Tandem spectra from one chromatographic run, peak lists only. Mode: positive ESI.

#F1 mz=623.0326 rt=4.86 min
540.006;100, 623.032;89, 477.989;44,
558.017;35, 475.994;23, 393.970;22,
455.988;19, 413.977;16, 415.972;14,
541.011;11, 331.953;11, 289.944;11,
351.960;10, 457.984;7, 395.967;6,
373.967;5, 478.990;5, 311.947;5,
559.020;5, 329.956;5, 287.944;5,
353.955;4, 371.968;4, 291.938;4,
269.936;4, 290.928;4, 333.952;4,
354.939;3, 204.973;3, 352.944;3

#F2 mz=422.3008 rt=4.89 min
303.243;100, 304.245;21, 422.301;15,
321.256;15, 360.302;8, 275.248;6,
120.066;5, 305.252;4, 151.123;3,
378.269;3, 361.304;3, 149.106;3,
150.113;3, 322.257;2

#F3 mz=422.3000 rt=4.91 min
303.243;100, 321.252;19, 422.302;19,
304.251;13, 360.300;7, 151.121;5,
149.109;5, 404.304;5, 359.244;4,
334.287;4, 189.060;4, 361.305;4,
407.275;3, 162.128;3, 322.256;3,
376.303;3, 394.181;3, 120.975;3,
363.220;3, 122.097;3, 356.213;3,
213.038;3, 331.211;3, 386.272;3,
295.138;3, 290.138;3, 303.145;3,
343.912;3, 110.079;3, 331.010;3,
275.208;3, 191.144;3, 305.240;3,
335.154;3, 357.073;3, 102.054;3

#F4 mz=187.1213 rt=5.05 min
187.122;100, 172.100;16, 130.066;13,
185.105;11, 128.063;9, 105.075;9,
117.057;9, 123.082;8, 149.018;7,
154.015;7, 142.124;6, 147.115;6,
179.954;6, 171.040;6, 171.092;6

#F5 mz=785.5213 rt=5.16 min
386.220;100, 368.213;72, 387.221;25,
697.459;10, 409.233;8, 699.460;7,
412.261;6, 418.249;6, 370.201;6,
785.514;6, 369.201;6, 533.295;5,
384.237;5, 741.494;5, 112.079;5,
558.773;5, 97.101;4, 437.201;4,
385.205;4, 359.226;4, 384.180;4,
488.151;4, 262.933;4, 410.293;4,
742.415;3, 584.034;3, 287.266;3,
166.976;3, 292.087;3, 233.109;3,
347.157;3, 637.201;3, 394.218;3,
426.235;3

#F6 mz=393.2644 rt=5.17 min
303.240;100, 304.243;25, 334.272;22,
321.252;14, 378.260;12, 120.069;11,
386.224;9, 368.214;9, 303.191;8,
142.047;7, 275.253;7, 340.222;6,
356.290;6, 302.255;5, 295.227;5,
358.208;5, 305.246;5, 294.132;5,
322.249;5, 149.030;4, 274.211;4,
167.030;4, 163.034;4, 324.222;4,
385.235;4, 135.094;4, 185.055;4,
267.083;4, 236.045;4, 301.139;4,
309.205;4, 192.048;3, 139.085;3,
384.193;3, 98.021;3, 190.072;3

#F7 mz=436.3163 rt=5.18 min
317.257;100, 436.312;22, 318.261;22,
335.267;13, 374.315;13, 120.062;7,
289.264;6, 375.320;5, 319.265;4,
392.292;4, 368.216;4, 102.057;3,
358.224;3, 350.189;3, 418.318;3,
418.291;2, 386.217;2, 352.222;2,
369.211;2, 248.229;2

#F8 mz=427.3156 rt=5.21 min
322.274;100, 427.318;75, 304.260;45,
409.306;28, 323.280;17, 305.263;11,
110.095;10, 410.303;10, 368.210;10,
340.294;9, 96.084;9, 252.235;8,
284.249;8, 176.024;8, 324.280;8,
366.321;8, 139.085;7, 340.191;7,
338.029;7, 147.127;7, 335.307;7,
122.090;6, 365.320;6, 341.297;6,
194.902;6, 331.181;6, 336.177;6,
340.374;5, 208.081;5, 219.879;5,
145.054;5, 350.204;5, 342.174;5,
304.223;5, 381.187;5, 167.143;5

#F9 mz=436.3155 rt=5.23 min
317.260;100, 436.316;33, 318.258;30,
374.317;13, 120.068;8, 335.264;7,
418.303;6, 289.268;6, 375.320;5,
168.104;3, 239.024;3, 136.105;3,
219.192;3, 254.853;3, 319.271;3,
356.697;3, 161.109;3, 270.949;3,
147.089;3, 178.147;3, 229.046;3,
336.275;3, 394.056;3, 196.055;3,
277.250;3, 191.160;3, 261.200;3,
274.095;3, 163.038;3, 241.098;3,
177.090;2, 237.057;2, 192.065;2,
262.911;2, 290.268;2, 392.288;2

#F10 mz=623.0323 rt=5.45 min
540.005;100, 623.032;98, 477.989;39,
558.016;32, 393.970;23, 475.993;23,
455.986;21, 415.972;15, 413.977;14,
541.009;13, 331.953;12, 351.961;8,
289.943;7, 457.983;5, 290.926;5,
353.953;5, 478.986;5, 287.948;5,
125.993;5, 329.960;5, 395.965;4,
559.022;4, 311.947;4, 269.936;4,
309.952;4, 333.950;4, 291.939;4,
352.944;4, 411.983;4, 373.965;3

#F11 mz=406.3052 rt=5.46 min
317.258;100, 406.306;29, 318.263;19,
165.140;9, 289.263;9, 335.279;7,
316.281;6, 388.300;4, 336.286;4,
239.101;4, 341.225;4, 249.150;4,
290.265;4, 332.167;3, 168.073;3,
175.041;3, 115.035;3, 371.910;3,
215.090;3, 191.150;3, 246.930;3,
281.955;3, 176.947;2, 317.203;2,
303.237;2, 309.983;2, 210.936;2

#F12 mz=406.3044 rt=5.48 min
317.258;100, 406.304;34, 318.262;20,
335.267;11, 289.263;6, 149.108;5,
316.275;5, 151.121;4, 290.266;3,
319.263;3, 150.116;3, 336.272;2

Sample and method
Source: Bacillus subtilis
Acquired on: maXis
Run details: genotype: morphotype S; strain: EA-CB0015
Data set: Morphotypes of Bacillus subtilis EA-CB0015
